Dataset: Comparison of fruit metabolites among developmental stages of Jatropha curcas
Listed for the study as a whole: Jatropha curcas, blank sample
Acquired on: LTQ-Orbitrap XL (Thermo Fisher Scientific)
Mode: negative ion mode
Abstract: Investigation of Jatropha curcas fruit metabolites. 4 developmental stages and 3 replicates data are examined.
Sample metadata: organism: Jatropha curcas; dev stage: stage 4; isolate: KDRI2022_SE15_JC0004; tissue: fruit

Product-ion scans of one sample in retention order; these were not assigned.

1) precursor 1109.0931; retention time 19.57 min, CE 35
Masse 932.9435 Int. 13.0
Masse 935.0259 Int. 24.3
Masse 972.7924 Int. 47.5
Masse 1048.7640 Int. 100.0

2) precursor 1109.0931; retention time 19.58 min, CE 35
Masse 933.8995 Int. 13.4
Masse 935.1672 Int. 7.9
Masse 935.9863 Int. 22.1
Masse 973.0106 Int. 12.6
Masse 973.8539 Int. 42.8
Masse 1048.9482 Int. 20.6
Masse 1049.7897 Int. 100.0

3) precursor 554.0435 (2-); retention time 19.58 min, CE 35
Masse 459.0278 Int. 4.5
Masse 467.1058 Int. 30.4
Masse 473.0532 Int. 80.2
Masse 481.0557 Int. 16.0
Masse 482.1752 Int. 4.1
Masse 486.0901 Int. 7.4
Masse 494.9941 Int. 100.0
Masse 508.1213 Int. 6.4
Masse 517.0149 Int. 45.5
Masse 524.0071 Int. 12.4
Masse 532.0109 Int. 11.1
Masse 539.9582 Int. 7.7
Masse 544.9238 Int. 14.7
Masse 822.8245 Int. 6.0
Masse 932.7913 Int. 11.4

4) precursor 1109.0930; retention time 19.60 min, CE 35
Masse 932.8469 Int. 13.3
Masse 934.8810 Int. 28.0
Masse 972.8231 Int. 47.7
Masse 990.8298 Int. 4.1
Masse 1048.7916 Int. 100.0

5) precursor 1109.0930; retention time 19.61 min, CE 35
Masse 933.9208 Int. 13.3
Masse 935.2046 Int. 8.4
Masse 935.9453 Int. 23.6
Masse 973.2980 Int. 14.7
Masse 973.8997 Int. 35.4
Masse 1048.8059 Int. 9.6
Masse 1049.7881 Int. 100.0

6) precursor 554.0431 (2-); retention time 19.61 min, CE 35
Masse 459.1033 Int. 5.7
Masse 467.0809 Int. 41.8
Masse 473.1177 Int. 85.3
Masse 481.0428 Int. 17.0
Masse 482.0541 Int. 5.1
Masse 486.0131 Int. 9.0
Masse 494.9637 Int. 100.0
Masse 508.0655 Int. 4.9
Masse 517.0095 Int. 35.0
Masse 523.8726 Int. 12.0
Masse 531.9841 Int. 9.9
Masse 540.0027 Int. 8.7
Masse 544.9473 Int. 13.8
Masse 822.8375 Int. 5.2
Masse 932.7474 Int. 12.4
Masse 972.8862 Int. 5.8

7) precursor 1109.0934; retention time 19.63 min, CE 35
Masse 932.8651 Int. 12.9
Masse 934.8480 Int. 30.1
Masse 972.7759 Int. 54.0
Masse 990.8472 Int. 4.8
Masse 1048.7206 Int. 100.0

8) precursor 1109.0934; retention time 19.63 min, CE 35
Masse 933.9011 Int. 10.4
Masse 935.1008 Int. 4.8
Masse 935.9108 Int. 22.6
Masse 973.2489 Int. 13.9
Masse 973.9092 Int. 38.4
Masse 1049.6833 Int. 100.0

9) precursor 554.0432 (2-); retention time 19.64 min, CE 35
Masse 459.0378 Int. 4.8
Masse 466.0281 Int. 5.1
Masse 467.1046 Int. 59.2
Masse 473.0538 Int. 70.0
Masse 481.0306 Int. 16.5
Masse 482.0986 Int. 5.0
Masse 486.0624 Int. 10.5
Masse 494.9726 Int. 100.0
Masse 504.0010 Int. 4.1
Masse 517.0251 Int. 25.7
Masse 523.9454 Int. 12.7
Masse 532.0759 Int. 8.4
Masse 539.9957 Int. 8.8
Masse 544.9519 Int. 13.3
Masse 822.8344 Int. 5.0
Masse 932.7361 Int. 16.1
Masse 972.9376 Int. 7.2

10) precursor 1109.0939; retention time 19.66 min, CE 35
Masse 670.9509 Int. 4.8
Masse 932.8558 Int. 15.5
Masse 934.9373 Int. 33.6
Masse 972.7614 Int. 67.6
Masse 990.8813 Int. 9.2
Masse 1048.7174 Int. 100.0

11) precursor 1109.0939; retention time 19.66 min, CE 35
Masse 933.9242 Int. 11.4
Masse 934.9785 Int. 6.8
Masse 935.9274 Int. 32.5
Masse 973.2250 Int. 18.1
Masse 973.9116 Int. 47.9
Masse 991.8601 Int. 5.0
Masse 1049.0560 Int. 14.9
Masse 1049.7798 Int. 100.0

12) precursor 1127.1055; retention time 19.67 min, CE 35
Masse 455.2121 Int. 11.3
Masse 657.0828 Int. 14.5
Masse 724.8377 Int. 12.4
Masse 777.0854 Int. 12.4
Masse 782.8500 Int. 11.3
Masse 843.0015 Int. 16.3
Masse 896.2527 Int. 9.3
Masse 914.8406 Int. 26.8
Masse 944.8408 Int. 15.5
Masse 947.0083 Int. 12.5
Masse 952.9191 Int. 71.3
Masse 977.3779 Int. 23.4
Masse 990.7812 Int. 100.0
Masse 1008.5162 Int. 13.1
Masse 1021.1897 Int. 22.8
Masse 1037.3850 Int. 11.3
Masse 1047.4880 Int. 30.1
Masse 1048.7064 Int. 12.4
Masse 1065.1394 Int. 10.5
Masse 1066.7937 Int. 18.4
Masse 1108.7510 Int. 51.7

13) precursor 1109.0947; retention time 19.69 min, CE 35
Masse 932.8636 Int. 17.3
Masse 934.8464 Int. 34.7
Masse 972.7869 Int. 78.4
Masse 990.8218 Int. 11.7
Masse 1048.7073 Int. 100.0

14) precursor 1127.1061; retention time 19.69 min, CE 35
Masse 451.3599 Int. 10.8
Masse 633.1398 Int. 6.5
Masse 663.2495 Int. 8.7
Masse 776.8883 Int. 15.9
Masse 783.2477 Int. 7.2
Masse 795.0461 Int. 8.4
Masse 820.9362 Int. 13.7
Masse 858.9984 Int. 7.9
Masse 861.7665 Int. 7.2
Masse 874.1549 Int. 5.8
Masse 877.7843 Int. 24.4
Masse 909.0831 Int. 20.9
Masse 951.1665 Int. 13.8
Masse 953.2904 Int. 13.0
Masse 966.7943 Int. 8.6
Masse 968.8749 Int. 42.5
Masse 990.8160 Int. 8.7
Masse 999.9954 Int. 10.1
Masse 1039.2029 Int. 8.6
Masse 1066.8940 Int. 35.5
Masse 1070.0464 Int. 30.2
Masse 1082.7271 Int. 100.0
Masse 1090.2964 Int. 23.6
Masse 1095.0607 Int. 10.1

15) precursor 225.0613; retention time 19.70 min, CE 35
Masse 179.0594 Int. 100.0
Masse 207.1008 Int. 4.0

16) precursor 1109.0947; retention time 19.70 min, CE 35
Masse 933.9248 Int. 9.7
Masse 935.0604 Int. 6.5
Masse 936.0216 Int. 23.7
Masse 973.0905 Int. 12.5
Masse 973.9303 Int. 50.7
Masse 991.5370 Int. 5.6
Masse 992.1519 Int. 4.3
Masse 1049.7180 Int. 100.0

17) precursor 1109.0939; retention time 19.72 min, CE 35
Masse 670.9695 Int. 5.2
Masse 932.8673 Int. 16.5
Masse 934.8900 Int. 35.8
Masse 944.9509 Int. 4.5
Masse 946.9033 Int. 4.1
Masse 972.8984 Int. 85.5
Masse 990.9429 Int. 15.7
Masse 1048.7249 Int. 100.0

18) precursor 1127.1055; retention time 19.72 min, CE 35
Masse 439.1620 Int. 19.9
Masse 463.0247 Int. 28.6
Masse 673.2610 Int. 23.5
Masse 771.2559 Int. 13.8
Masse 781.0293 Int. 24.7
Masse 783.0576 Int. 14.9
Masse 840.9293 Int. 18.5
Masse 842.9965 Int. 14.9
Masse 946.0371 Int. 9.9
Masse 950.7556 Int. 55.4
Masse 962.8844 Int. 17.2
Masse 965.0779 Int. 11.2
Masse 972.5951 Int. 23.4
Masse 990.8760 Int. 94.4
Masse 1022.2484 Int. 12.5
Masse 1025.1851 Int. 11.0
Masse 1031.0183 Int. 36.1
Masse 1046.8521 Int. 21.1
Masse 1063.2417 Int. 16.1
Masse 1064.9371 Int. 39.4
Masse 1082.8625 Int. 100.0
Masse 1105.6401 Int. 27.3
Masse 1108.8252 Int. 51.8

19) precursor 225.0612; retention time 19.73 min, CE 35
Masse 178.9379 Int. 100.0
Masse 207.0872 Int. 5.4

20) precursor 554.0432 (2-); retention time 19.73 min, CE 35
Masse 459.0762 Int. 8.9
Masse 466.0101 Int. 6.0
Masse 467.0449 Int. 85.6
Masse 473.0331 Int. 63.0
Masse 480.9488 Int. 21.1
Masse 482.1703 Int. 4.9
Masse 486.0666 Int. 15.2
Masse 494.9512 Int. 100.0
Masse 517.0200 Int. 10.5
Masse 523.8312 Int. 17.1
Masse 531.9778 Int. 8.0
Masse 540.0059 Int. 10.7
Masse 544.9377 Int. 10.2
Masse 932.8117 Int. 14.3
Masse 972.8113 Int. 13.2

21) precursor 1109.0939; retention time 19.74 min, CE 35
Masse 671.0152 Int. 5.6
Masse 932.8846 Int. 19.2
Masse 934.9713 Int. 38.9
Masse 944.9440 Int. 5.5
Masse 972.7808 Int. 90.5
Masse 990.8414 Int. 15.5
Masse 1048.7749 Int. 100.0

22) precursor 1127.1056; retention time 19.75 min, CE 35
Masse 421.0850 Int. 17.7
Masse 557.0510 Int. 17.2
Masse 588.8413 Int. 22.9
Masse 668.8246 Int. 16.3
Masse 707.0214 Int. 12.2
Masse 780.9163 Int. 12.2
Masse 784.8618 Int. 14.9
Masse 798.5549 Int. 17.7
Masse 810.3574 Int. 25.9
Masse 859.2190 Int. 24.5
Masse 932.8409 Int. 42.1
Masse 935.1239 Int. 54.8
Masse 946.5754 Int. 24.5
Masse 947.2659 Int. 35.1
Masse 968.5739 Int. 25.9
Masse 972.2517 Int. 25.9
Masse 972.8634 Int. 17.7
Masse 990.6201 Int. 46.2
Masse 991.2274 Int. 34.5
Masse 1022.8667 Int. 21.5
Masse 1036.8364 Int. 28.6
Masse 1043.6217 Int. 19.0
Masse 1064.8044 Int. 62.8
Masse 1066.8953 Int. 48.6
Masse 1081.0316 Int. 13.6
Masse 1082.8192 Int. 71.7
Masse 1090.9869 Int. 24.5
Masse 1108.6416 Int. 100.0

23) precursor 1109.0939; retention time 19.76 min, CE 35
Masse 933.8884 Int. 14.8
Masse 935.0884 Int. 7.2
Masse 935.9150 Int. 28.1
Masse 973.2792 Int. 23.1
Masse 973.8938 Int. 55.3
Masse 991.8955 Int. 14.1
Masse 1049.1636 Int. 14.1
Masse 1049.7644 Int. 100.0

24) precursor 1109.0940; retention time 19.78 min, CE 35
Masse 670.9878 Int. 5.6
Masse 932.8147 Int. 17.5
Masse 934.9939 Int. 40.6
Masse 945.0524 Int. 4.2
Masse 972.8173 Int. 89.2
Masse 990.9482 Int. 15.2
Masse 1048.7473 Int. 100.0

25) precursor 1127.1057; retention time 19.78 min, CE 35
Masse 632.9512 Int. 24.0
Masse 736.7514 Int. 17.8
Masse 781.0078 Int. 20.1
Masse 876.6029 Int. 28.0
Masse 886.4194 Int. 16.5
Masse 909.1398 Int. 19.0
Masse 939.4314 Int. 25.1
Masse 946.5199 Int. 15.2
Masse 950.1980 Int. 11.4
Masse 952.7142 Int. 15.2
Masse 964.9736 Int. 32.6
Masse 967.0366 Int. 16.5
Masse 968.5428 Int. 25.0
Masse 973.1333 Int. 13.9
Masse 990.7922 Int. 59.8
Masse 1005.0476 Int. 19.8
Masse 1046.8781 Int. 24.1
Masse 1064.3842 Int. 12.7
Masse 1067.0986 Int. 37.9
Masse 1082.8706 Int. 72.2
Masse 1099.2649 Int. 12.4
Masse 1108.6348 Int. 100.0

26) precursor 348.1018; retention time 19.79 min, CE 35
Masse 207.0450 Int. 100.0
Masse 304.0679 Int. 80.1

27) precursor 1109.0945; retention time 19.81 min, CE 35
Masse 670.9849 Int. 4.3
Masse 932.8975 Int. 16.3
Masse 934.8820 Int. 35.8
Masse 946.8325 Int. 4.7
Masse 972.7905 Int. 84.3
Masse 990.9568 Int. 13.5
Masse 1048.7620 Int. 100.0

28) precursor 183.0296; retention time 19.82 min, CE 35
Masse 123.9684 Int. 85.5
Masse 168.0466 Int. 100.0

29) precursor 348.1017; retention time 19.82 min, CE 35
Masse 207.0651 Int. 100.0
Masse 304.0417 Int. 79.2

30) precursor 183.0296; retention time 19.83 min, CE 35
Masse 124.0033 Int. 94.2
Masse 167.9595 Int. 100.0
